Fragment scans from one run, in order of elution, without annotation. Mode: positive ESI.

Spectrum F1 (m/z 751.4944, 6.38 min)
131.076 27; 132.078 9; 679.460 100; 680.465 32; 681.471 11

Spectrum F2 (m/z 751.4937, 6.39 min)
131.075 19; 679.461 100; 680.464 33; 681.469 10

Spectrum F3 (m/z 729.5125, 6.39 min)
103.081 18; 117.096 11; 131.075 100; 132.079 5; 175.138 6; 189.116 7; 339.253 5

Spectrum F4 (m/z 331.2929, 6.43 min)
81.076 63; 95.091 100; 97.107 51; 107.091 50; 109.107 83; 121.107 59; 133.107 58; 135.122 71
147.122 60; 149.137 64; 161.138 62; 163.153 51; 245.230 52; 263.240 67

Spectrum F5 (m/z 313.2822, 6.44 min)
81.076 60; 83.092 41; 93.076 39; 95.092 100; 97.107 31; 105.076 29; 107.091 49; 109.106 62
119.091 29; 121.107 49; 133.106 44; 135.122 40; 147.122 35; 149.137 29

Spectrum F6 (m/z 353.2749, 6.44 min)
179.038 100; 180.040 5; 197.049 4; 351.252 5

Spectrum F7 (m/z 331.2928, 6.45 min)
81.076 62; 83.092 52; 95.091 100; 97.107 50; 107.091 53; 109.107 85; 121.106 72; 123.122 46
133.106 58; 135.122 61; 147.122 52; 149.137 54; 245.231 47; 263.241 56

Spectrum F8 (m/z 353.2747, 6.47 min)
179.039 100; 180.042 6; 197.050 4

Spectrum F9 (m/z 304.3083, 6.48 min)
81.077 12; 91.060 92; 93.075 11; 95.092 15; 107.092 5; 109.107 9; 133.106 6; 135.121 6
212.242 100; 213.244 8; 254.288 33; 266.289 10; 284.298 36; 285.304 7

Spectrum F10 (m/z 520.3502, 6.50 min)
86.102 5; 104.112 22; 125.005 6; 184.078 100; 185.081 6

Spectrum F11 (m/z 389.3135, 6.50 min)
107.091 44; 109.107 42; 121.107 33; 133.107 51; 135.122 70; 147.122 47; 149.138 47; 159.122 27
161.138 100; 175.153 54; 201.169 28; 215.186 35; 235.173 28; 371.300 94

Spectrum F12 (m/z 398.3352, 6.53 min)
85.035 100; 95.094 7; 102.098 16; 109.107 8; 119.091 9; 121.106 7; 135.122 9; 144.108 18
149.139 11; 159.122 7; 173.133 6; 339.256 13; 396.244 5; 396.350 41

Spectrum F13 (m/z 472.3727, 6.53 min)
85.034 37; 109.107 9; 133.106 7; 135.123 10; 144.106 10; 149.101 9; 149.135 7; 189.131 10
233.229 10; 251.241 7; 315.257 34; 316.259 7; 353.274 10; 472.366 100

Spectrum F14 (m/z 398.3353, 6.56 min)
81.080 7; 85.034 97; 95.094 12; 102.097 15; 105.074 7; 107.091 7; 109.107 8; 144.107 18
147.123 10; 161.137 12; 329.201 10; 339.257 20; 396.352 36; 398.330 100

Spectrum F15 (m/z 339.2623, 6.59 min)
93.076 13; 95.092 12; 107.092 11; 109.108 15; 111.087 13; 121.108 13; 133.103 13; 135.124 15
147.120 13; 209.159 19; 265.259 13; 293.253 100; 294.255 16; 321.248 69

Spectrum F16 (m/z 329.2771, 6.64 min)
81.077 66; 93.076 39; 95.091 100; 107.091 39; 109.107 88; 121.107 50; 123.122 31; 133.106 43
135.122 44; 147.122 37; 149.137 26; 161.138 31; 261.225 50; 279.235 50

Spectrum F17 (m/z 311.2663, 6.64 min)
79.061 24; 81.076 47; 83.092 21; 93.075 31; 95.091 100; 107.091 40; 109.107 41; 119.092 26
121.105 31; 133.107 24; 135.122 35; 145.106 22; 147.121 36; 151.117 22

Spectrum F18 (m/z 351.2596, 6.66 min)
123.049 100; 124.053 5; 137.065 7; 305.251 6; 333.246 12; 349.240 6

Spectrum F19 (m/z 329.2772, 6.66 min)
81.076 56; 91.061 28; 93.076 34; 95.092 100; 107.091 42; 109.107 82; 121.106 42; 123.123 27
133.107 33; 135.122 37; 145.107 27; 147.121 31; 149.138 33; 279.234 26

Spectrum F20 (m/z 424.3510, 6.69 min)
83.090 4; 85.035 53; 95.091 6; 107.090 5; 121.106 5; 135.124 4; 144.107 13; 149.101 9
151.081 7; 191.039 3; 263.243 4; 335.191 10; 353.201 9; 424.345 100

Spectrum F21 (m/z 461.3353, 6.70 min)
95.091 13; 109.108 12; 121.105 10; 133.108 9; 135.122 13; 149.101 52; 149.138 12; 151.081 100
152.085 11; 161.137 12; 189.132 30; 191.112 27; 205.127 12; 411.364 13

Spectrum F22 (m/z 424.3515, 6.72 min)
85.034 100; 109.107 8; 121.106 12; 135.121 9; 144.108 32; 147.123 9; 149.102 69; 149.138 8
151.081 15; 189.134 22; 191.111 14; 317.182 12; 335.193 44; 353.201 23

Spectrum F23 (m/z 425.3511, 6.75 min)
85.035 12; 95.092 5; 135.123 4; 149.101 100; 149.136 5; 150.104 9; 161.137 4; 175.115 8
189.132 36; 190.137 9; 201.130 7; 203.149 8; 257.193 8; 335.193 4

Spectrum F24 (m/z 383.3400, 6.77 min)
81.077 38; 107.091 44; 109.107 37; 131.090 35; 133.106 65; 135.122 33; 145.106 86; 147.122 65
157.106 91; 159.122 100; 161.138 45; 173.138 34; 199.152 34; 365.324 51

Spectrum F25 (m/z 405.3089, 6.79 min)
133.106 16; 145.107 62; 147.123 25; 149.138 30; 159.122 20; 161.137 16; 199.153 25; 213.169 22
215.184 25; 309.262 100; 310.264 24; 337.256 26; 355.266 45; 369.281 23

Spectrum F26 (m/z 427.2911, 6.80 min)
109.106 3; 121.106 3; 149.101 52; 150.103 4; 151.079 3; 159.122 3; 175.117 9; 189.132 22
190.134 3; 203.147 6; 424.343 3; 425.294 3; 425.343 3; 427.285 100

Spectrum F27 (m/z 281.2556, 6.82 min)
81.076 70; 83.092 48; 93.075 42; 95.091 100; 97.107 31; 107.091 41; 109.107 62; 119.090 30
121.107 37; 133.106 52; 135.122 34; 147.121 42; 161.138 39; 281.252 32

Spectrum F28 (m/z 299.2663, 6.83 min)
81.076 63; 83.092 41; 93.076 41; 95.091 100; 97.107 41; 107.091 42; 109.106 58; 119.091 40
121.106 51; 133.106 55; 135.122 44; 147.122 48; 149.138 26; 161.137 26

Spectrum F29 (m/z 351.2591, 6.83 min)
95.094 4; 121.036 5; 123.048 11; 168.070 5; 232.086 4; 239.059 4; 331.153 4; 333.156 8
335.173 12; 349.239 24; 351.254 100

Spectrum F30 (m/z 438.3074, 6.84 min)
107.091 6; 109.107 6; 121.108 5; 140.072 7; 147.118 5; 149.101 11; 155.015 5; 161.141 4
266.289 100; 267.293 24; 284.299 27; 285.305 5; 355.223 5; 364.270 7

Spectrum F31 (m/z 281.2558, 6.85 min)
81.077 99; 83.092 52; 91.060 46; 93.076 59; 95.091 100; 97.108 54; 105.075 46; 107.091 59
109.107 81; 121.107 71; 133.107 71; 135.122 56; 147.122 59; 161.137 45

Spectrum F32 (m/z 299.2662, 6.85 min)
81.076 70; 83.091 47; 93.076 31; 95.091 100; 97.107 36; 105.076 25; 107.092 41; 109.107 55
119.091 31; 121.107 48; 133.107 46; 135.123 39; 147.122 30; 149.137 28

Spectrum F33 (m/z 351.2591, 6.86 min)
121.035 2; 123.049 4; 135.123 2; 149.100 2; 163.082 3; 177.108 3; 193.116 2; 349.238 10
351.255 100

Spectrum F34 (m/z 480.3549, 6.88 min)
86.102 17; 104.112 61; 105.116 5; 125.005 44; 149.102 5; 165.096 7; 166.066 5; 181.030 35
184.078 100; 185.081 7; 240.104 34; 356.149 4

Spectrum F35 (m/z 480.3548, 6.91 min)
86.103 19; 104.112 61; 125.005 42; 149.098 5; 165.096 26; 166.066 6; 181.031 47; 184.078 100
185.081 6; 205.126 8; 240.104 29; 293.274 5; 356.152 6; 480.348 96

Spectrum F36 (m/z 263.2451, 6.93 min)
81.076 66; 91.059 38; 93.076 47; 95.092 100; 105.076 32; 107.092 56; 109.107 85; 119.091 40
121.106 40; 133.106 46; 135.122 29; 147.121 40; 245.230 58; 263.241 30

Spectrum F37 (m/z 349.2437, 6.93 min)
81.077 3; 112.044 2; 123.048 4; 126.058 2; 149.140 3; 151.080 12; 191.111 2; 235.100 2
347.256 3; 349.239 100

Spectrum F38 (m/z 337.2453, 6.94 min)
123.050 100; 124.053 7; 137.065 7; 277.219 6; 293.251 5; 305.215 14; 319.198 4

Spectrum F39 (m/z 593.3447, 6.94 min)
146.066 6; 180.106 35; 181.109 4; 192.070 4; 245.230 4; 263.242 7; 301.158 100; 302.161 21
303.173 12; 466.237 15; 467.239 5

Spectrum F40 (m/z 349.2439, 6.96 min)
95.092 12; 123.050 22; 123.084 8; 131.091 7; 135.087 10; 151.081 100; 152.083 15; 177.101 14
191.110 14; 205.125 9; 291.165 8; 337.212 9; 347.229 7

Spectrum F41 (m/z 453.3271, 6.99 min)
107.090 24; 115.042 26; 135.122 17; 137.064 28; 147.122 21; 151.080 18; 159.124 17; 161.137 19
165.096 28; 317.249 54; 318.250 26; 357.282 100; 358.287 27; 397.273 28

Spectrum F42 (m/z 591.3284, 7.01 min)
180.107 36; 181.110 5; 299.142 6; 301.159 100; 302.162 20; 303.173 20; 466.236 21; 467.238 6

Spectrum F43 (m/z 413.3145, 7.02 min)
107.093 11; 109.107 20; 123.048 15; 133.105 11; 135.122 22; 137.065 100; 145.106 11; 149.065 13
163.080 22; 177.096 54; 177.176 10; 191.112 19; 203.110 11; 397.313 11

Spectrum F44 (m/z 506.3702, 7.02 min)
86.103 19; 104.113 66; 125.005 41; 166.070 6; 181.030 29; 184.078 100; 185.083 5; 240.104 27
503.331 4; 506.363 94

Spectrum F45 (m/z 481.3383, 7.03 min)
104.113 2; 121.107 1; 125.004 2; 149.100 3; 165.096 3; 184.077 2; 187.043 2; 224.096 8
292.156 1; 315.236 1; 317.248 4; 318.247 1; 479.277 2; 481.331 100

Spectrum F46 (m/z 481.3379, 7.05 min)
81.076 3; 95.092 3; 104.111 3; 135.123 3; 149.103 6; 165.097 8; 184.078 8; 205.127 3
224.096 6; 280.166 3; 317.250 4; 463.324 3; 479.307 6; 481.331 100

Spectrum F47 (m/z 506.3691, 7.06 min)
86.103 13; 103.080 11; 104.113 68; 121.105 8; 125.005 39; 131.076 41; 165.096 9; 181.030 22
184.079 83; 185.083 7; 240.105 31; 503.315 18; 504.311 14; 506.362 100

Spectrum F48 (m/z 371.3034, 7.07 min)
95.091 64; 107.091 48; 109.107 63; 119.091 63; 133.106 100; 135.121 76; 145.107 48; 147.122 80
149.137 73; 159.121 57; 161.138 71; 175.152 55; 215.183 58; 261.188 48

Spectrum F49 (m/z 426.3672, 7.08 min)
85.035 20; 121.107 11; 135.121 10; 147.120 11; 161.137 16; 163.154 11; 175.153 11; 215.187 15
235.173 12; 261.190 12; 339.273 10; 371.299 100; 372.301 25; 426.361 33

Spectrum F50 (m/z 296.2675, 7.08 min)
110.066 18; 250.257 14; 278.252 100; 279.255 17

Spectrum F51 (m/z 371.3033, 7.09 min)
95.091 47; 107.091 49; 109.107 38; 119.090 39; 121.106 50; 133.106 66; 135.122 61; 147.122 69
149.137 59; 161.137 52; 163.153 35; 175.153 38; 215.183 60; 371.298 100

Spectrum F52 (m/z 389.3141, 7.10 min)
95.091 26; 107.091 34; 119.091 28; 121.106 36; 133.106 38; 135.122 54; 147.122 52; 149.137 44
161.137 48; 175.153 33; 201.168 30; 215.183 35; 261.189 32; 371.297 100

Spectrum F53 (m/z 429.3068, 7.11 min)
85.036 9; 95.091 4; 135.123 8; 149.139 3; 159.119 3; 161.138 3; 175.155 3; 216.192 3
223.139 4; 371.298 6; 399.780 3; 426.363 5; 427.359 8; 429.301 100

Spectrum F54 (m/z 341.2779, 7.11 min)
81.076 33; 93.076 57; 95.091 50; 107.091 41; 109.106 33; 121.106 100; 133.106 57; 135.122 93
147.122 47; 149.137 47; 151.116 29; 161.138 28; 259.208 35; 277.220 100

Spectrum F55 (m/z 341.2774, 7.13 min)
81.076 34; 93.076 63; 95.092 40; 107.091 44; 109.107 31; 121.107 100; 133.106 39; 135.122 80
145.107 27; 147.122 36; 149.138 51; 159.122 27; 161.137 27; 277.219 80

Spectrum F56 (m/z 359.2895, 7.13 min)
81.076 13; 93.076 24; 95.091 22; 107.091 27; 121.107 57; 133.106 21; 135.122 58; 147.121 23
149.138 25; 151.117 15; 161.138 16; 249.224 13; 259.209 26; 277.220 100

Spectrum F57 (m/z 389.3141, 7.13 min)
107.091 36; 109.107 33; 121.107 34; 133.106 48; 135.122 52; 147.122 41; 149.137 39; 159.122 30
161.138 51; 165.095 45; 175.153 30; 215.184 43; 371.297 100; 372.301 37

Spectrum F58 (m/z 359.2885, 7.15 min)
93.076 38; 95.091 36; 107.090 29; 109.107 27; 121.106 74; 133.106 32; 135.122 74; 147.124 31
149.138 36; 151.117 26; 163.117 21; 259.210 34; 277.220 100; 278.224 22

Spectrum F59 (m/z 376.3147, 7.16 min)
93.076 12; 95.091 12; 107.092 14; 121.107 34; 135.122 34; 147.121 15; 149.136 15; 151.080 36
151.118 12; 161.137 11; 259.209 17; 277.220 100; 278.222 17; 309.245 22

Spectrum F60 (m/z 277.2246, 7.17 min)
67.061 32; 81.077 100; 93.075 36; 95.091 64; 105.074 27; 107.092 44; 109.106 40; 119.091 37
121.108 56; 133.107 28; 135.122 32; 147.122 29; 149.031 40; 225.191 67

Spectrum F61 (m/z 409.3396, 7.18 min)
109.107 20; 111.050 9; 119.091 9; 123.049 100; 135.123 9; 137.066 11; 149.065 23; 149.136 10
151.080 19; 163.081 19; 361.242 20; 391.325 42; 392.325 13; 407.278 14

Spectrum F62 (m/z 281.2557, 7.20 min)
93.075 13; 95.092 21; 97.034 24; 107.091 12; 109.070 23; 109.107 17; 111.050 13; 125.065 15
155.112 16; 211.174 32; 223.174 16; 225.189 100; 226.192 11; 239.205 31

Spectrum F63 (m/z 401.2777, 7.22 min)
123.086 6; 135.122 5; 151.080 100; 152.085 8; 177.094 6; 191.111 32; 192.116 5; 205.127 12

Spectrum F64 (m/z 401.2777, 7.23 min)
109.106 4; 121.106 5; 147.121 7; 151.080 100; 152.086 9; 161.136 4; 175.152 5; 177.096 9
191.110 41; 192.114 6; 205.126 14; 257.231 6

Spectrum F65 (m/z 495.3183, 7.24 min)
95.093 5; 98.990 33; 155.016 100; 173.026 12; 229.053 5; 467.308 5; 493.294 5; 493.352 7

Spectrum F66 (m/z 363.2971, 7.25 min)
123.050 100; 124.054 5; 137.064 20; 149.065 29; 163.080 19; 165.096 4

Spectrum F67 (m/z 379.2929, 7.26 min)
123.049 100; 124.054 8; 137.065 5; 149.066 5; 333.278 5; 339.222 7; 361.277 18; 377.263 5

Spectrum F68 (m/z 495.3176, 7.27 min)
98.989 28; 109.107 3; 155.016 78; 156.022 3; 173.026 11; 229.052 5; 493.310 5; 493.352 8
495.310 100

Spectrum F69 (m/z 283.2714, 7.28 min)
69.076 10; 81.076 12; 83.092 17; 93.076 16; 95.091 18; 97.071 12; 97.107 15; 107.091 21
109.106 12; 121.107 22; 135.122 23; 149.138 17; 225.189 11; 281.251 100

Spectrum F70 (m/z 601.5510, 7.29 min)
135.122 10; 139.117 12; 149.138 12; 153.132 14; 163.153 10; 167.148 11; 181.164 10; 195.179 9
247.246 43; 248.249 9; 265.257 76; 266.260 16; 283.267 100; 284.270 21

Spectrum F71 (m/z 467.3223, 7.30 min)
194.131 7; 317.248 100; 318.253 19

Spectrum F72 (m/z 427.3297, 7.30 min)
151.080 100; 152.084 10; 177.095 6; 191.111 24; 205.127 12; 339.222 5; 357.235 5

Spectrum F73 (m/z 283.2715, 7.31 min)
69.077 24; 81.076 27; 83.092 36; 93.076 42; 95.091 39; 97.070 29; 97.107 31; 107.091 43
109.106 24; 121.106 44; 135.122 52; 149.138 33; 163.153 19; 281.251 100

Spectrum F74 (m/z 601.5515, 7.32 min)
135.122 11; 139.117 14; 149.137 12; 153.132 14; 163.153 11; 167.148 12; 177.169 10; 181.163 11
247.246 46; 248.249 9; 265.256 76; 266.260 16; 283.267 100; 284.270 20

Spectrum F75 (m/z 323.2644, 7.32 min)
67.061 26; 81.076 80; 83.092 23; 91.060 25; 93.076 33; 95.091 100; 107.091 24; 109.107 54
119.091 28; 121.107 25; 133.107 27; 135.122 24; 306.283 84; 307.269 31

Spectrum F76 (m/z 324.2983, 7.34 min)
67.061 28; 79.060 23; 81.076 91; 93.075 38; 95.091 100; 105.075 23; 107.091 25; 109.107 56
119.091 22; 123.123 21; 133.106 27; 135.122 20; 306.282 83; 307.270 30

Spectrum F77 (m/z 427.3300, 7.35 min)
109.107 5; 123.123 6; 147.121 8; 149.137 6; 151.080 100; 152.085 7; 177.096 6; 191.111 22
203.110 5; 205.127 12; 339.222 22; 340.222 5; 357.233 24; 375.243 5

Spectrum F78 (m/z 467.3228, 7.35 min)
133.109 7; 149.102 10; 315.234 6; 317.248 100; 318.253 17; 339.224 6; 464.295 7; 465.263 8
465.301 59

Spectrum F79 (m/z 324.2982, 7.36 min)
67.061 23; 79.061 20; 81.076 82; 83.091 17; 93.076 32; 95.091 100; 105.076 19; 107.092 18
109.106 37; 121.107 23; 133.106 25; 186.227 67; 306.282 62; 307.267 20

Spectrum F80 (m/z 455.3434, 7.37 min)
105.074 1; 109.108 1; 115.042 11; 135.123 2; 145.104 1; 151.080 1; 165.092 2; 175.116 1
179.075 1; 324.284 1; 363.289 4; 364.291 1; 453.260 2; 455.337 100

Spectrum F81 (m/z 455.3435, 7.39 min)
95.092 18; 115.041 100; 119.093 12; 135.123 15; 151.081 11; 161.140 18; 165.096 11; 175.150 17
187.153 13; 189.166 14; 205.125 11; 363.290 16; 453.260 12; 453.312 12

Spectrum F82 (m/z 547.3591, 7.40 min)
87.051 32; 103.044 44; 117.097 100; 175.136 52; 184.079 45; 313.199 36; 317.162 44; 375.205 57
389.251 33; 433.244 46; 491.288 57; 505.334 33; 518.343 42; 545.351 68

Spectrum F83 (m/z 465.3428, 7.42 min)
81.077 32; 135.123 24; 147.121 23; 149.099 48; 149.139 28; 151.081 65; 165.095 54; 294.320 100
312.332 30; 317.248 46; 381.280 33; 427.368 22; 463.303 30; 463.338 22

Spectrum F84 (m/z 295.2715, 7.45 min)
81.077 12; 93.076 13; 95.091 19; 97.033 13; 107.090 14; 109.072 17; 109.107 18; 111.052 11
137.101 12; 211.172 27; 223.174 16; 225.189 100; 239.205 36; 253.221 13

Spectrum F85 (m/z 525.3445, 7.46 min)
104.112 16; 117.096 17; 131.076 7; 184.079 100; 331.179 16; 341.311 36; 353.306 8; 389.221 10
447.253 12; 496.336 21; 496.841 7; 505.307 11; 506.362 8; 523.334 10

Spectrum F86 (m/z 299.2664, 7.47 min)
67.062 16; 71.093 36; 79.060 22; 81.076 65; 83.092 17; 95.092 79; 97.107 23; 107.091 34
109.107 50; 119.091 19; 123.122 64; 133.106 23; 141.133 100; 245.232 17

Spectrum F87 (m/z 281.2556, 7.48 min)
71.091 14; 79.062 11; 81.076 37; 91.061 9; 93.075 9; 95.092 27; 97.107 9; 107.091 15
109.107 26; 123.122 17; 135.124 12; 141.132 10; 225.190 10; 281.252 100

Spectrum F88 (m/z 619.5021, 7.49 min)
321.244 100; 322.247 21

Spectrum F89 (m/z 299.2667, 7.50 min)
71.092 48; 79.060 20; 81.076 91; 83.091 25; 91.059 19; 95.091 100; 97.106 24; 107.091 39
109.106 40; 121.107 19; 123.122 52; 133.107 23; 141.133 86; 147.121 24

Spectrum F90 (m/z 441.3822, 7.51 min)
95.092 68; 107.092 57; 121.107 52; 135.122 58; 147.122 57; 149.138 73; 161.138 52; 163.153 100
175.153 59; 201.168 53; 203.184 78; 215.183 84; 229.199 60; 423.364 63

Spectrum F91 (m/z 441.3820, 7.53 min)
95.092 83; 121.107 60; 133.106 65; 135.122 81; 147.122 60; 149.137 67; 161.137 68; 163.152 100
175.153 70; 201.169 58; 203.184 90; 215.184 63; 229.199 68; 423.367 59

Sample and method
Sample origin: Mus musculus
MS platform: impact
Sample: treatment: Trypanosoma cruzi infection (CL+Luc); health: Chagas disease (infected); time: day 24 post-infection; infection phase: post; material: feces; latitude and longitude as deposited: 32.84 N, 117.26 W; method: LC-MS C18 positive ESI, maXis Impact; extract: 50% methanol
Repository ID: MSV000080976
